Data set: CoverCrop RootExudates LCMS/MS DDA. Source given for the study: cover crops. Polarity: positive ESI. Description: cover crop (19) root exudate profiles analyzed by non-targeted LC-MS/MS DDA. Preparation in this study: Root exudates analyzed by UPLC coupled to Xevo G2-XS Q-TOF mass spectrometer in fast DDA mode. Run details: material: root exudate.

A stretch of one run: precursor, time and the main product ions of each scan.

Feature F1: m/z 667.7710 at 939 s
Very strong at m/z 667.781.
Medium at m/z 226.951, 284.180, 627.425.
Weak at m/z 283.263, 285.172, 587.008.

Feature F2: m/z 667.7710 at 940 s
Very strong at m/z 538.133.
Strong at m/z 239.074, 256.266, 342.206, 379.043, 401.292, 426.184, 442.149, 486.550, 601.191.

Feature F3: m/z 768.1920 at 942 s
Very strong at m/z 311.293, 314.195, 357.306, 726.937.
Strong at m/z 59.049, 189.038, 428.848, 457.027, 728.596, 751.997.

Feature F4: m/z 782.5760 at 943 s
Very strong at m/z 782.580.
Medium at m/z 85.107, 192.947, 243.155, 496.829, 528.980, 589.398, 610.444, 709.303, 768.706.

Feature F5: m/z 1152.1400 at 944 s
Very strong at m/z 587.553.
Strong at m/z 588.546, 588.570.

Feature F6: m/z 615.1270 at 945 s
Very strong at m/z 170.980, 177.111, 357.075, 358.095, 360.081, 416.259, 483.283.
Strong at m/z 133.089, 415.249, 416.034.

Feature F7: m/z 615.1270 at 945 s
Very strong at m/z 132.071, 133.093, 569.109.
Strong at m/z 133.087, 170.965, 285.055, 358.067, 360.066, 533.987, 573.583.

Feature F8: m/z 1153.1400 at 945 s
Very strong at m/z 587.561, 588.554.
Strong at m/z 589.557, 1067.417.
Medium at m/z 1107.419, 1153.140.
Weak at m/z 674.689, 880.352, 933.017, 1006.640.

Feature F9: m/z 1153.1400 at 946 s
Very strong at m/z 588.552.
Strong at m/z 587.543, 589.553.
Medium at m/z 587.571, 589.573, 613.860.
Weak at m/z 1107.942.

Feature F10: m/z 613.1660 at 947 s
Very strong at m/z 356.076, 357.062, 357.076, 358.069.
Strong at m/z 222.083, 283.050, 355.078, 358.095, 359.080, 418.044.

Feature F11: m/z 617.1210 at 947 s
Very strong at m/z 133.087, 444.042, 449.266, 498.672, 532.158, 590.401, 600.375.

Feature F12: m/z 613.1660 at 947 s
Very strong at m/z 356.071, 357.069, 358.071.
Strong at m/z 355.067, 358.057, 359.068.
Medium at m/z 221.087, 223.081, 282.059, 355.088.

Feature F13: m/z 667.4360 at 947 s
Very strong at m/z 667.440.
Strong at m/z 311.296, 352.269.
Medium at m/z 226.944, 315.178, 349.190, 361.066, 494.182, 521.028, 532.988.

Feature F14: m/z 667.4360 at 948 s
Very strong at m/z 376.330, 412.893, 459.212, 582.990, 606.370, 647.447.
Strong at m/z 219.051, 247.098, 283.257, 465.162.

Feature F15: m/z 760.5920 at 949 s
Very strong at m/z 760.599.
Medium at m/z 208.038, 281.051, 282.041, 283.048, 284.037, 429.116, 524.126, 624.440, 740.236.

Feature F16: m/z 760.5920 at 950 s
Very strong at m/z 465.026, 543.505, 619.581, 638.422.
Strong at m/z 342.017, 505.329, 509.418, 575.310, 678.975, 680.935.

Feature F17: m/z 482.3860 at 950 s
Very strong at m/z 441.299.
Strong at m/z 441.322.
Medium at m/z 177.116, 228.240, 250.189, 283.174, 284.180, 442.301, 443.323, 461.143.

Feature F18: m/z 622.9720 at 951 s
Very strong at m/z 107.968, 140.078, 181.057, 339.098.
Strong at m/z 310.861, 564.954.

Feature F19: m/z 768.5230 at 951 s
Very strong at m/z 99.080, 173.154, 251.089, 259.089, 301.006, 409.261, 418.134, 567.822, 669.776, 737.504.

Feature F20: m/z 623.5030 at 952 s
Very strong at m/z 200.902, 333.073, 345.243, 356.924, 368.920, 455.011, 459.146.

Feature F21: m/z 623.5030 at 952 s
Very strong at m/z 305.141, 319.145, 346.184, 359.006, 369.941.

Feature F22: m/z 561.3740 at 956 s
Very strong at m/z 107.964, 231.119, 243.024, 315.175, 421.111, 477.390, 505.357.

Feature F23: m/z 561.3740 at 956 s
Very strong at m/z 269.160, 275.132, 337.374, 561.367.
Strong at m/z 126.976, 162.025, 234.994, 397.059, 480.975, 515.134.

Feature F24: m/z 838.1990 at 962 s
Very strong at m/z 838.211.
Strong at m/z 217.057.
Medium at m/z 139.084, 199.146, 265.171, 405.323, 667.936, 734.870, 735.309, 754.322.

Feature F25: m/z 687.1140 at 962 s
Very strong at m/z 273.067, 293.041, 296.993, 312.102, 396.289, 401.242, 484.053, 503.303, 518.973.
Strong at m/z 627.327.

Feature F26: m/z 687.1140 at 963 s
Very strong at m/z 324.038, 389.217, 489.395, 503.311, 645.489, 670.554.
Strong at m/z 263.059.

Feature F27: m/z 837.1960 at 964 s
Very strong at m/z 837.192.
Strong at m/z 359.077.
Medium at m/z 113.053, 222.079, 281.055, 590.875, 679.414, 794.265, 796.948, 809.429.

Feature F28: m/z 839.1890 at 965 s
Very strong at m/z 839.185.
Medium at m/z 135.102, 161.019, 243.957, 247.137, 291.225, 355.022, 553.378, 592.363, 756.962.

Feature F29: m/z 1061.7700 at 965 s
Very strong at m/z 1061.759.
Strong at m/z 317.088, 839.338.
Medium at m/z 99.078, 1004.252, 1005.276, 1040.679.

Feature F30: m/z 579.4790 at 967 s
Very strong at m/z 90.973, 301.072.

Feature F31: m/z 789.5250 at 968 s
Very strong at m/z 789.535.
Strong at m/z 664.852.
Medium at m/z 340.974, 388.977, 490.263, 656.643, 677.955, 743.459, 743.890, 767.398.

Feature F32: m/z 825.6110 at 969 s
Very strong at m/z 765.764, 787.635.
Strong at m/z 353.149, 371.237, 389.090, 535.449, 565.151, 568.729, 724.546, 756.606.

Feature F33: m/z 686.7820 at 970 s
Very strong at m/z 293.100, 353.285, 617.376.
Strong at m/z 213.205, 253.274, 623.531.

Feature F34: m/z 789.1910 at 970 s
Very strong at m/z 789.202.
Medium at m/z 247.174, 257.037, 311.207, 319.787, 522.430, 635.298, 637.817, 663.248, 784.462.

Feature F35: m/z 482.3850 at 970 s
Very strong at m/z 441.295.
Strong at m/z 441.314, 442.312.
Medium at m/z 89.057, 243.091, 245.115, 260.266, 313.104, 389.169, 442.274.

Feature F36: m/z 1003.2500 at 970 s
Very strong at m/z 1003.244.
Weak at m/z 358.073, 372.115, 433.100, 521.115, 528.412, 703.395, 731.500, 777.168, 969.687.

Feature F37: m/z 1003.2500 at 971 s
Very strong at m/z 1003.245.
Weak at m/z 372.107, 373.095, 422.059, 431.080, 433.094, 758.373, 877.714, 889.878, 894.449.

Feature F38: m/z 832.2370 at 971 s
Very strong at m/z 355.070.
Strong at m/z 281.052, 356.073, 832.235.
Medium at m/z 221.087, 415.040, 429.087, 429.107, 503.114, 504.111.

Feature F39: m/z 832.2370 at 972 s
Very strong at m/z 355.070.
Strong at m/z 281.052, 356.070, 832.238.
Medium at m/z 221.085, 282.054, 429.085, 429.100, 503.104, 504.122.

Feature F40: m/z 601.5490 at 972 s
Very strong at m/z 262.161, 386.027.

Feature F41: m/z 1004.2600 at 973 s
Very strong at m/z 1004.248.
Medium at m/z 475.306, 609.335, 844.563, 963.810.
Weak at m/z 376.098, 500.102, 749.760, 757.860, 912.066.

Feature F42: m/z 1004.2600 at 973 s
Very strong at m/z 1004.252.
Medium at m/z 904.939.
Weak at m/z 344.009, 429.093, 782.097, 922.921, 988.825.

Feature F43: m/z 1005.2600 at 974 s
Very strong at m/z 1005.269.
Strong at m/z 272.138, 291.224, 693.521, 807.169, 896.227, 976.287.

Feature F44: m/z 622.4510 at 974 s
Very strong at m/z 494.506.

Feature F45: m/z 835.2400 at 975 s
Very strong at m/z 356.072, 357.078.
Strong at m/z 222.091, 281.057, 282.051, 355.070, 357.061, 358.070, 359.063, 491.083.

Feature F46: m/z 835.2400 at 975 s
Very strong at m/z 221.090, 355.072, 356.077, 358.066, 835.252.
Strong at m/z 221.082, 223.082, 281.048, 357.082, 835.229.

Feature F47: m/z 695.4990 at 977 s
Very strong at m/z 424.965, 695.509.
Strong at m/z 249.872.
Medium at m/z 291.229, 301.003, 385.169, 440.074.

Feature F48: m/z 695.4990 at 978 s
Very strong at m/z 415.133, 646.146, 659.502.
Strong at m/z 510.340, 557.435, 559.382, 678.677.

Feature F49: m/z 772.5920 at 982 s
Very strong at m/z 221.084.
Strong at m/z 221.101, 281.058, 295.095, 442.843, 461.306, 525.899, 551.966, 680.425, 756.234.

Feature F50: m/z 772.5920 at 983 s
Very strong at m/z 90.974, 131.006, 195.011, 207.039, 221.092, 250.145, 369.127, 507.340, 544.412, 620.367.

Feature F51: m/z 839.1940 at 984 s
Very strong at m/z 839.195.
Medium at m/z 667.422.
Weak at m/z 327.314, 359.063, 370.124, 542.902, 669.629, 690.974, 751.521, 815.564.

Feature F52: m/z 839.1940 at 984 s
Very strong at m/z 839.193.
Medium at m/z 313.984.
Weak at m/z 59.052, 357.066, 380.915, 522.093, 561.894, 631.351, 757.938, 769.782.

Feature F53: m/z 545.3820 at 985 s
Very strong at m/z 376.119.
Strong at m/z 176.994, 245.071, 273.148, 516.264.

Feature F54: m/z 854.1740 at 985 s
Very strong at m/z 854.171.
Medium at m/z 785.699.
Weak at m/z 539.400, 769.553, 809.433.

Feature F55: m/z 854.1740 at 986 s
Very strong at m/z 854.175.
Medium at m/z 359.239, 632.158, 674.001, 769.884.
Weak at m/z 320.169, 467.308, 469.133, 745.933, 752.248.

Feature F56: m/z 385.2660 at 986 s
Very strong at m/z 123.937, 178.029, 244.018, 265.136.

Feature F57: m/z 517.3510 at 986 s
Very strong at m/z 517.350.
Strong at m/z 145.060, 156.988, 281.056, 441.140, 455.331.

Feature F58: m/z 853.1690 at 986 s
Very strong at m/z 853.177.
Medium at m/z 725.436.
Weak at m/z 306.150, 407.106, 566.537, 635.431, 656.127, 741.877, 743.757, 811.965.

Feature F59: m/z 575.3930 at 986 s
Very strong at m/z 154.018, 189.089, 303.940, 314.901, 355.064, 485.464, 501.691.

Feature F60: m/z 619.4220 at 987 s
Very strong at m/z 619.428.
Medium at m/z 189.040, 245.064, 355.359, 363.190, 417.936, 579.494.
